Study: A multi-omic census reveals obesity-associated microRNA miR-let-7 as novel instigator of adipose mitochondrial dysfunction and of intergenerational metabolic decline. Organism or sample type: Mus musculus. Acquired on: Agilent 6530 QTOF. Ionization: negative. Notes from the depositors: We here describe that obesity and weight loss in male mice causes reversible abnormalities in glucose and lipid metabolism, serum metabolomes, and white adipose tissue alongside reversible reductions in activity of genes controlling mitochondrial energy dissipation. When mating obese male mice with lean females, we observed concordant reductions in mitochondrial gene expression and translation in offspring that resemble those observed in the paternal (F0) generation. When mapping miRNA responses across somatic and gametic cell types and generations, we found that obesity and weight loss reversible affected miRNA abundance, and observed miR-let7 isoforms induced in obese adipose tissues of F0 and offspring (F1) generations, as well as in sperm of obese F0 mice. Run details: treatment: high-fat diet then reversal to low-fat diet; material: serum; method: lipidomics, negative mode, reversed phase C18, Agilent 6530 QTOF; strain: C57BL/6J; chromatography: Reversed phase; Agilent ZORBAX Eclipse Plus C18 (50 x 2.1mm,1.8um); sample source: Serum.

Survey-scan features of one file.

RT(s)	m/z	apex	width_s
353	1681.207	1.5e3	8
353	365.265	1.3e3	17
353	802.614	1.7e3	6
353	212.098	1.4e3	44
354	1026.596	2.7e3	12
354	775.549	2.7e3	9
354	511.350	2.0e3	79
354	674.516	1.3e3	5
355	547.436	3.5e3	6
355	309.178	1.5e3	8
355	1027.601	1.6e3	11
355	856.588	1.5e3	10
355	873.612	1.4e3	9
355	466.310	1.3e3	64
355	195.088	1.2e3	8
356	467.409	1.3e3	21
356	490.397	1.2e3	6
356	101.001	1.1e3	2
357	1108.602	1.4e3	7
357	838.639	3.4e3	7
357	283.032	2.2e3	18
357	1009.614	1.3e3	8
358	489.392	2.8e3	8
358	172.032	2.0e3	46
358	800.624	1.8e3	6
358	1002.607	1.2e3	9
358	918.621	3.5e3	7
358	224.024	2.8e3	16
358	736.529	2.2e3	15
358	740.602	2.0e3	6
358	225.010	1.6e3	8
358	1114.616	1.6e3	8
359	288.026	1.9e3	11
359	415.306	1.4e3	12
359	622.540	1.4e3	9
359	906.552	1.4e3	3
359	217.162	1.2e3	5
359	772.622	3.0e3	6
359	839.644	1.9e3	7
359	297.086	1.2e3	14
359	365.030	1.1e3	4
360	1008.622	1.7e3	5
360	309.181	1.4e3	3
360	902.604	3.4e3	7
360	577.446	1.3e3	8
360	195.084	1.3e3	10
361	976.623	3.2e3	7
361	770.601	2.1e3	8
361	223.140	1.5e3	5
361	564.440	1.5e3	7
361	925.655	3.0e3	14
361	309.176	1.4e3	2
361	984.608	1.2e3	9
362	381.298	1.2e3	6
362	637.469	2.2e3	6
362	287.993	1.8e3	11
362	450.364	1.2e3	12
363	369.300	2.2e3	9
363	1012.557	2.2e3	7
363	798.624	1.2e3	2
363	760.529	3.2e3	13
363	1006.540	1.2e3	6
364	1189.756	2.9e3	7
364	203.030	1.8e3	29
364	830.547	1.6e3	4
364	1029.614	1.6e3	8
364	1036.628	1.5e3	6
364	874.601	1.5e3	5
364	475.211	1.5e3	27
364	878.576	1.4e3	9
364	1116.631	2.3e3	8
364	283.030	1.8e3	4
364	1192.614	1.2e3	9
364	956.974	1.1e3	43
365	796.586	3.1e3	8
365	798.643	2.3e3	5
365	642.566	2.3e3	7
365	726.540	1.8e3	4
365	871.940	1.7e3	5
365	393.373	1.5e3	8
365	582.544	1.3e3	8
365	1028.610	2.7e3	7
365	924.591	1.8e3	10
365	856.611	1.6e3	9
365	906.615	1.1e3	4
366	826.639	2.1e3	5
366	1110.617	1.6e3	8
366	1117.634	1.6e3	8
366	195.082	1.3e3	3
366	254.219	1.2e3	31
366	782.534	1.5e3	8
366	799.642	1.4e3	7
367	610.539	1.6e3	8
367	292.030	1.4e3	5
367	762.539	1.7e3	17
368	341.109	1.6e3	5
368	284.267	1.4e3	73
368	291.198	2.3e3	12
368	565.450	2.2e3	8
368	101.005	2.0e3	13
368	288.008	1.8e3	3
368	209.006	1.3e3	12
368	940.628	1.3e3	12
369	565.445	2.7e3	6
369	227.201	1.9e3	54
369	817.574	1.8e3	6
369	597.351	1.2e3	14
369	155.004	2.4e3	11
369	283.031	2.2e3	9
369	374.992	2.0e3	85
369	335.037	1.2e3	6
370	702.542	3.5e3	9
370	224.027	2.3e3	5
370	874.582	1.3e3	3
370	288.014	1.9e3	7
370	365.265	1.1e3	29
371	976.625	3.4e3	9
371	793.558	2.8e3	8
371	195.084	1.4e3	9
371	335.219	1.4e3	36
371	876.623	2.4e3	8
371	850.612	1.7e3	3
371	595.540	1.5e3	9
371	907.633	1.4e3	11
371	596.538	1.1e3	6
372	155.001	2.7e3	48
372	197.050	2.2e3	40
372	241.217	1.9e3	44
372	1058.629	1.2e3	11
372	221.006	1.1e3	3
372	1004.612	2.8e3	10
372	822.582	2.6e3	9
372	900.601	2.3e3	11
373	906.630	2.1e3	9
373	1634.230	1.6e3	6
373	852.612	1.4e3	8
373	309.182	1.4e3	11
373	832.595	2.6e3	6
373	1086.615	1.9e3	12
373	796.604	1.3e3	4
374	969.610	2.6e3	5
374	1093.634	1.6e3	11
374	563.462	1.4e3	3
374	219.005	1.2e3	15
374	269.244	1.7e3	9
374	1012.631	1.5e3	11
374	667.519	1.2e3	13
375	769.559	3.3e3	7
375	951.673	3.1e3	10
375	1174.634	1.2e3	14
375	795.621	1.1e3	6
375	1092.631	2.5e3	14
375	830.626	1.9e3	9
375	415.305	1.6e3	125
375	1168.616	1.4e3	14
375	1033.676	1.3e3	11
376	218.008	2.7e3	8
376	953.638	2.5e3	8
376	804.630	1.4e3	11
376	864.649	1.3e3	11
376	796.619	1.2e3	9
376	311.167	1.1e3	6
377	269.090	2.0e3	17
377	253.032	1.8e3	61
377	804.627	1.5e3	8
377	754.836	2.2e3	4
377	878.628	2.0e3	10
378	800.623	2.5e3	6
378	225.008	2.0e3	14
378	223.140	1.9e3	22
378	906.624	1.2e3	5
378	913.660	1.1e3	7
378	382.376	2.4e3	17
378	836.622	2.0e3	6
378	1034.638	1.9e3	10
378	401.140	1.1e3	16
379	855.631	2.5e3	11
379	335.033	1.6e3	17
379	195.083	1.3e3	11
379	792.595	2.9e3	2
379	875.647	1.7e3	16
379	113.991	1.3e3	16
380	791.595	2.4e3	8
380	113.073	2.2e3	4
380	283.037	1.8e3	4
380	475.212	1.5e3	35
380	786.643	1.4e3	7
381	463.376	1.7e3	16
381	150.999	1.6e3	59
381	824.635	1.5e3	5
381	101.002	1.9e3	19
381	247.171	1.5e3	5
381	822.621	1.4e3	8
381	311.171	1.1e3	13
382	808.547	2.4e3	8
382	179.057	2.1e3	63
382	939.666	2.0e3	9
382	234.977	1.2e3	2
382	297.243	1.2e3	33
382	203.031	1.1e3	5
